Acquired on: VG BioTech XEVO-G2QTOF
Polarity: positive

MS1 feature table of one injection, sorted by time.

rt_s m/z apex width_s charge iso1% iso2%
659 381.249 4.3e2 1 - - -
659 662.412 9.1e2 1 1 43 -
659 438.378 9.0e2 3 - - -
659 633.417 6.1e2 2 - - -
659 598.397 4.6e2 1 - - -
659 422.352 4.5e2 3 - - -
659 661.413 4.1e2 2 - - -
659 679.425 4.0e2 2 - - -
659 635.432 3.7e2 1 - - -
659 149.023 3.4e2 5 - - -
659 582.400 3.2e2 2 - - -
659 163.111 5.8e2 2 - - -
659 597.392 5.4e2 2 - - -
659 233.152 5.0e2 2 - - -
659 635.412 4.7e2 1 - - -
659 317.216 4.0e2 1 - - -
659 645.420 3.7e2 2 - - -
660 598.485 5.0e2 1 - - -
660 634.418 3.6e2 1 - - -
660 581.405 8.4e2 2 1 40 -
660 663.433 3.2e2 2 - - -
660 167.104 7.0e2 1 - - -
660 443.336 5.6e2 1 1 15 -
660 423.398 3.4e2 1 - - -
660 509.391 3.3e2 1 - - -
660 415.283 8.3e2 4 - - -
660 315.200 3.8e2 1 - - -
660 662.433 3.7e2 1 - - -
660 299.197 3.6e2 1 - - -
660 504.338 8.1e2 1 - - -
660 381.241 7.2e2 2 - - -
660 283.260 6.8e2 2 - - -
660 503.349 6.7e2 1 - - -
660 167.108 5.5e2 2 - - -
660 203.109 5.3e2 1 - - -
660 239.143 3.6e2 1 - - -
660 511.439 5.7e2 1 - - -
660 338.341 3.5e2 2 - - -
660 363.240 7.3e2 1 - - -
660 171.150 5.4e2 2 - - -
